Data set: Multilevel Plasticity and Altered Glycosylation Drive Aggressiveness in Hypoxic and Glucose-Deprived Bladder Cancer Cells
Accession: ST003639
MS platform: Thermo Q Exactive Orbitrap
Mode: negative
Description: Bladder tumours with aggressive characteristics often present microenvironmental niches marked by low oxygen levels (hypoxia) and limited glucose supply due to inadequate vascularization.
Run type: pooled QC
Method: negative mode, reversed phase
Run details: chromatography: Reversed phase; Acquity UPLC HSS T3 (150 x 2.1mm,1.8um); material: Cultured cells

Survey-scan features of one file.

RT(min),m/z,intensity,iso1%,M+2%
11.44,132.0308,1.3e5,-,-
11.46,199.8496,1.6e5,-,-
11.46,137.9660,1.0e5,-,-
11.46,160.8678,6.2e4,-,-
11.48,764.5587,1.5e5,-,-
11.48,146.9713,9.4e4,-,-
11.48,188.0324,5.1e4,-,-
11.50,112.9776,2.3e5,-,-
11.50,118.0102,1.6e5,-,-
11.50,174.0418,9.9e4,-,-
11.50,161.0210,8.6e4,-,-
11.52,112.9904,2.3e5,-,-
11.52,218.9863,5.8e4,-,-
11.54,1034.6803,4.2e5,48,-
11.54,279.1644,2.9e5,-,-
11.54,794.5411,2.1e5,-,-
11.54,125.9351,1.7e5,-,-
11.54,767.5225,1.6e5,-,-
11.54,147.0307,1.3e5,-,-
11.54,128.0093,4.9e4,-,-
11.57,226.9976,4.8e5,-,-
11.57,118.0233,2.7e5,-,-
11.57,179.0320,2.6e5,-,-
11.57,160.0260,2.0e5,-,-
11.57,819.5541,2.0e5,-,-
11.57,141.9339,1.9e5,-,-
11.57,112.9801,1.7e5,-,-
11.57,248.9551,1.5e5,-,-
11.57,168.9888,1.3e5,-,-
11.57,107.9553,1.2e5,-,-
11.57,123.0022,1.0e5,-,-
11.57,112.9808,1.0e5,-,-
11.57,182.8742,9.6e4,-,-
11.57,136.9848,9.5e4,-,-
11.57,188.0211,8.8e4,-,-
11.57,285.9929,7.1e4,-,-
11.57,194.9886,7.0e4,-,-
11.57,151.0065,6.2e4,-,-
11.57,268.7798,5.7e4,-,-
11.57,202.9517,5.7e4,-,-
11.57,112.0143,5.5e4,-,-
11.57,217.8493,5.0e4,-,-
11.57,73.9694,5.0e4,-,-
11.57,221.0127,4.9e4,-,-
11.59,123.0192,3.4e5,-,-
11.59,85.9985,3.4e5,-,-
11.59,145.9627,2.9e5,-,-
11.59,132.0196,2.7e5,-,-
11.59,176.0210,2.5e5,-,-
11.59,223.9849,2.3e5,-,-
11.59,125.9198,2.2e5,-,-
11.59,124.9542,2.1e5,-,-
11.59,125.8994,1.9e5,-,-
11.59,159.0307,1.8e5,-,-
11.59,141.0021,1.6e5,-,-
11.59,184.0374,1.5e5,-,-
11.59,158.9587,1.5e5,-,-
11.59,165.9056,1.3e5,-,-
11.59,188.9354,9.5e4,-,-
11.59,151.0142,9.5e4,-,-
11.59,186.9142,9.5e4,-,-
11.59,97.9303,9.3e4,-,-
11.59,212.0328,8.5e4,-,-
11.59,249.0782,8.5e4,-,-
11.59,171.9001,8.4e4,-,-
11.59,161.9937,6.9e4,-,-
11.59,154.9837,6.8e4,-,-
11.59,765.5619,6.8e4,-,-
11.59,148.0255,6.6e4,-,-
11.59,101.9823,6.4e4,-,-
11.59,173.0102,6.3e4,-,-
11.59,737.5400,6.1e4,-,-
11.59,270.7793,5.6e4,-,-
11.59,208.0377,5.5e4,-,-
11.59,158.0354,5.2e4,-,-
11.61,133.9989,4.3e5,-,-
11.61,162.9819,2.8e5,-,-
11.61,222.8562,2.6e5,-,-
11.61,200.0213,2.5e5,-,-
11.61,197.9212,1.8e5,-,-
11.61,201.8498,1.4e5,-,-
11.61,133.0151,1.4e5,-,-
11.61,146.0287,1.3e5,-,-
11.61,183.0422,1.3e5,-,-
11.61,249.9709,1.2e5,-,-
11.61,107.0354,1.2e5,-,-
11.61,114.9253,1.2e5,-,-
11.61,291.9278,1.2e5,-,-
11.61,183.0308,1.2e5,-,-
11.61,371.8773,9.9e4,-,-
11.61,163.0256,8.8e4,-,-
11.61,175.0259,8.7e4,-,-
11.61,180.9890,8.6e4,-,-
11.61,169.0264,8.0e4,-,-
11.61,110.9748,7.9e4,-,-
11.61,195.9219,6.9e4,-,-
11.61,101.9220,6.1e4,-,-
11.61,172.0262,5.9e4,-,-
11.61,212.9793,5.3e4,-,-
11.61,265.0121,4.9e4,-,-
11.61,247.7949,4.7e4,-,-
11.61,195.0314,4.5e4,-,-
11.63,107.0241,6.5e5,-,-
11.63,236.9796,5.9e5,-,-
11.63,136.9985,5.3e5,-,-
11.63,149.9761,5.2e5,-,-
11.63,105.9192,5.1e5,-,-
11.63,145.0150,4.9e5,-,-
11.63,112.9982,4.6e5,-,-
11.63,190.8837,4.2e5,-,-
11.63,192.8835,4.2e5,-,-
11.63,100.9250,3.4e5,-,-
11.63,119.0120,3.4e5,-,-
11.63,141.0200,2.9e5,-,-
11.63,144.0197,2.4e5,-,-
11.63,112.9913,2.4e5,-,-
11.63,224.8561,2.4e5,-,-
11.63,218.9063,2.3e5,-,-
11.63,161.0100,2.1e5,-,-
11.63,346.8728,2.1e5,-,-
11.63,369.8792,2.1e5,-,-
11.63,211.9880,2.0e5,-,-
11.63,118.9917,1.7e5,-,-
11.63,269.2495,1.7e5,-,-
11.63,146.9743,1.7e5,-,-
11.63,191.8921,1.6e5,-,-
11.63,158.9868,1.3e5,-,-
11.63,202.9773,1.3e5,-,-
11.63,206.9887,1.2e5,-,-
11.63,274.9767,1.2e5,-,-
11.63,235.9956,1.1e5,-,-
11.63,219.9842,1.1e5,-,-
11.63,116.0246,1.1e5,-,-
11.63,336.9739,1.1e5,-,-
11.63,145.0010,1.1e5,-,-
11.63,177.0164,1.0e5,-,-
11.63,131.0230,1.0e5,-,-
11.63,80.9737,1.0e5,-,-
11.63,244.9859,9.4e4,-,-
11.63,119.0009,9.2e4,-,-
11.63,230.9867,8.7e4,-,-
11.63,121.0147,8.4e4,-,-
11.63,101.9233,8.3e4,-,-
11.63,115.9436,8.3e4,-,-
11.63,185.0102,7.9e4,-,-
11.63,160.9961,7.9e4,-,-
11.63,255.8371,7.7e4,-,-
11.63,251.0092,7.5e4,-,-
11.63,252.9746,7.4e4,-,-
11.63,112.9814,7.4e4,-,-
11.63,155.0358,7.4e4,-,-
11.63,191.0208,6.6e4,-,-
11.63,131.9149,6.5e4,-,-
11.63,202.0370,6.4e4,-,-
11.63,168.0199,6.2e4,-,-
11.63,203.8463,5.8e4,-,-
11.63,235.0650,5.7e4,-,-
11.63,195.0697,5.7e4,-,-
11.63,261.8137,5.3e4,-,-
11.63,222.0062,5.0e4,-,-
11.63,164.9801,4.8e4,-,-
11.65,227.0829,5.9e5,16,-
11.65,123.9336,5.9e5,-,-
11.65,121.0035,5.6e5,-,-
11.65,117.0198,4.6e5,-,-
11.65,251.0964,4.2e5,-,-
11.65,160.0022,3.6e5,-,-
11.65,126.9043,3.4e5,-,-
11.65,174.9821,2.6e5,-,-
11.65,170.0104,2.3e5,-,-
11.65,268.0514,2.3e5,-,-
11.65,103.9200,2.3e5,-,-
11.65,186.0167,2.0e5,-,-
11.65,258.9817,2.0e5,-,-
11.65,123.9729,2.0e5,-,-
11.65,252.0732,1.9e5,-,-
11.65,348.8705,1.6e5,-,-
11.65,98.9481,1.6e5,-,-
11.65,85.0032,1.5e5,-,-
11.65,131.9896,1.5e5,-,-
11.65,347.9907,1.5e5,-,-
11.65,223.1012,1.4e5,-,-
11.65,213.9639,1.4e5,-,-
11.65,426.9692,1.3e5,-,-
11.65,186.9819,1.3e5,-,-
11.65,277.1852,1.2e5,-,-
11.65,352.1893,1.1e5,-,-
11.65,820.5574,1.1e5,-,-
11.65,197.0082,1.1e5,-,-
11.65,110.9332,1.0e5,-,-
11.65,197.0329,1.0e5,-,-
11.65,107.9194,1.0e5,-,-
11.65,160.0147,1.0e5,-,-
11.65,189.0052,1.0e5,-,-
11.65,276.9948,9.5e4,-,-
11.65,176.0098,9.1e4,-,-
11.65,208.9843,8.7e4,-,-
11.65,137.9937,8.4e4,-,-
11.65,152.0094,8.3e4,-,-
11.65,281.9815,8.1e4,-,-
11.65,135.0192,8.0e4,-,-
11.65,180.0160,7.5e4,-,-
11.65,192.0315,7.4e4,-,-
11.65,156.0309,7.1e4,-,-
11.65,145.0514,7.0e4,-,-
11.65,151.0506,7.0e4,-,-
11.65,163.0027,6.6e4,-,-
11.65,102.9226,6.5e4,-,-
11.65,184.0151,6.1e4,-,-
11.65,194.0219,5.8e4,-,-
11.65,233.0332,5.7e4,-,-
11.65,302.9718,5.7e4,-,-
11.65,203.8186,5.6e4,-,-
11.65,171.0307,4.9e4,-,-
11.65,294.9831,4.5e4,-,-
11.65,130.9998,4.2e4,-,-
11.68,248.9995,3.7e5,-,-
11.68,118.0074,3.5e5,-,-
11.68,141.9129,2.8e5,-,-
11.68,236.0966,2.6e5,-,-
11.68,209.0854,2.4e5,-,-
11.68,118.0106,2.3e5,-,-
11.68,248.9503,2.3e5,-,-
11.68,196.0107,1.9e5,-,-
11.68,158.9182,1.6e5,-,-
11.68,117.9965,1.6e5,-,-
11.68,136.0008,1.5e5,-,-
11.68,223.8646,1.4e5,-,-
11.68,194.0106,1.1e5,-,-
11.68,125.9332,8.6e4,-,-
11.68,155.9237,7.6e4,-,-
11.68,252.0789,7.4e4,-,-
11.68,215.9831,6.8e4,-,-
11.68,315.9833,6.5e4,-,-
11.68,109.9920,6.2e4,-,-
11.68,237.1170,6.1e4,-,-
11.70,337.1702,8.0e4,-,-
11.70,101.9468,7.1e4,-,-
11.70,100.9451,6.9e4,-,-
11.70,147.9968,6.9e4,-,-
11.72,351.1858,4.7e5,-,-
11.72,766.5192,1.3e5,-,-
11.72,358.9751,8.2e4,-,-
11.72,280.9835,7.8e4,-,-
11.72,268.7797,7.2e4,-,-
11.74,146.0214,5.1e5,-,-
11.74,141.9155,1.8e5,-,-
11.74,257.9398,1.5e5,-,-
11.74,323.1544,9.7e4,-,-
11.74,128.9960,8.8e4,-,-
11.74,293.1409,8.5e4,-,-
11.74,410.2384,5.9e4,-,-
11.74,251.1330,5.9e4,-,-
11.76,295.2651,1.6e5,-,-
11.76,145.9909,1.1e5,-,-
11.76,792.5337,9.2e4,-,-
11.76,164.9607,8.6e4,-,-
11.76,156.9908,6.3e4,-,-
11.76,323.1697,5.5e4,-,-
11.78,218.9655,6.2e5,-,-
11.78,220.9626,2.1e5,-,-
11.78,200.9547,1.4e5,-,-
11.81,333.2810,2.1e5,-,-
11.81,249.1536,6.1e4,-,-
11.81,259.9367,5.1e4,-,-
11.83,115.0028,3.4e5,-,-
11.83,100.9326,3.4e5,-,-
11.83,307.1560,3.1e5,20,-
11.83,555.2746,2.1e5,45,-
11.83,180.9810,7.6e4,-,-
11.83,355.1971,7.5e4,-,-
11.83,133.0513,5.5e4,-,-
11.85,297.1538,5.0e5,-,-
11.85,209.0127,4.0e5,-,-
11.85,354.2049,2.6e5,-,-
11.85,159.9752,2.3e5,-,-
11.85,113.9255,1.9e5,-,-
11.85,112.9541,9.8e4,-,-
11.85,533.2902,9.5e4,-,-
11.85,168.9808,7.9e4,-,-
11.85,154.9650,7.1e4,-,-
11.85,335.1909,5.5e4,-,-
11.87,129.0185,2.2e5,-,-
11.87,194.9968,1.7e5,-,-
11.87,157.9005,1.6e5,-,-
11.87,350.1265,4.6e4,-,-
11.91,606.3815,2.4e5,-,-
11.91,421.2281,2.0e5,-,-
11.91,191.9888,1.8e5,-,-
11.91,579.3624,1.1e5,-,-
11.91,531.2746,5.5e4,-,-
11.91,165.9346,4.1e4,-,-
11.94,132.9227,2.3e5,-,-
11.94,337.1853,6.9e4,-,-
11.94,201.0165,5.0e4,-,-
11.94,182.9966,4.3e4,-,-
11.96,1048.6961,4.8e5,65,-
11.98,507.2746,8.3e4,-,-
11.98,223.0287,6.2e4,-,-
11.98,180.9891,4.5e4,-,-
12.00,142.9233,6.5e5,-,-
12.00,112.9540,1.4e5,-,-
12.00,158.9905,5.7e4,-,-
12.02,397.2277,6.6e5,18,-
12.02,117.9183,1.3e5,-,-
12.02,313.0795,1.3e5,-,-
12.02,557.2910,7.1e4,-,-
12.05,459.3285,1.8e5,34,-
12.05,197.0043,1.7e5,-,-
12.05,522.3242,5.5e4,-,-
12.05,366.9857,5.0e4,-,-
12.05,145.9912,4.4e4,-,-
12.05,153.8680,4.1e4,-,-
12.07,291.2009,1.4e5,-,-
12.07,339.3279,6.4e4,-,-
12.07,269.2133,4.8e4,-,-
12.07,145.9231,4.2e4,-,-
12.09,441.2542,3.1e5,26,-
12.09,349.2066,2.2e5,-,-
12.09,362.2382,6.2e4,-,-
12.11,146.9709,5.7e4,-,-
12.11,182.9968,4.6e4,-,-
12.13,653.3039,1.1e5,59,-
12.13,172.0024,5.2e4,-,-
12.13,215.0095,4.1e4,-,-
12.16,225.0359,2.2e5,-,-
12.16,161.0576,6.0e4,-,-
12.16,486.2849,5.2e4,-,-
12.16,748.5707,5.1e4,-,-
12.16,115.0756,4.8e4,-,-
12.16,134.0352,4.5e4,-,-
12.18,129.9750,1.7e5,-,-
12.18,303.2010,1.3e5,-,-
12.18,307.1958,8.4e4,-,-
12.18,160.9733,6.4e4,-,-
12.18,143.8962,5.7e4,-,-
12.18,268.0060,5.7e4,-,-
12.20,388.2541,1.4e5,-,-
12.20,529.3067,1.1e5,-,-
12.20,229.9697,5.8e4,-,-
12.20,479.2018,4.7e4,-,-
12.20,89.9467,4.5e4,-,-
12.20,573.3331,4.2e4,-,-
12.22,143.9214,1.7e5,-,-
12.24,128.9961,1.4e5,-,-
12.24,273.0212,5.9e4,-,-
12.24,225.7962,4.9e4,-,-
12.26,353.1752,4.8e4,-,-
12.26,150.0302,4.5e4,-,-
12.26,182.9799,4.2e4,-,-
12.26,219.1757,4.1e4,-,-
12.29,367.3593,1.1e5,-,-
12.29,208.9844,5.2e4,-,-
12.29,152.0347,4.5e4,-,-
12.29,137.0348,4.3e4,-,-
12.31,116.9333,6.6e4,-,-
12.31,393.3753,6.3e4,-,-
12.31,182.8742,6.1e4,-,-
12.35,174.0363,3.2e5,-,-
12.35,112.9541,2.8e5,-,-
12.35,140.9799,2.2e5,-,-
12.35,156.0046,2.0e5,-,-
12.35,127.9473,7.9e4,-,-
12.35,230.1402,7.4e4,-,-
12.35,194.8558,6.9e4,-,-
12.35,150.0416,5.3e4,-,-
12.37,368.2431,6.0e5,18,-
12.37,329.2708,5.3e5,20,-
12.37,235.9886,3.6e5,-,-
12.37,567.5376,3.4e5,-,-
12.37,379.2534,2.6e5,-,-
12.37,138.9700,1.9e5,-,-
12.37,151.0256,1.9e5,-,-
12.37,459.3286,1.8e5,38,-
12.37,319.2417,1.3e5,-,-
12.37,467.2616,1.3e5,-,-
12.37,589.5196,1.3e5,-,-
12.37,420.3358,1.1e5,-,-
12.37,160.9350,1.0e5,-,-
12.37,341.2237,8.4e4,-,-
12.37,146.9604,7.3e4,-,-
12.37,352.2692,7.0e4,-,-
12.37,146.9713,6.9e4,-,-
12.37,146.9177,6.4e4,-,-
12.37,163.9115,5.6e4,-,-
12.37,101.9823,4.6e4,-,-
12.40,262.0102,6.8e4,-,-
12.40,196.8531,6.8e4,-,-
12.42,136.0257,5.0e5,-,-
12.42,127.9147,3.4e5,-,-
12.42,351.2528,2.0e5,-,-
12.42,412.3446,1.5e5,-,-
12.42,429.3348,9.7e4,-,-
12.42,112.9265,6.8e4,-,-
12.42,265.0122,5.2e4,-,-
12.42,153.8679,4.8e4,-,-
12.42,124.0337,4.6e4,-,-
12.44,143.8947,9.5e4,-,-
12.44,253.0762,5.1e4,-,-
12.46,493.6907,1.5e5,44,-
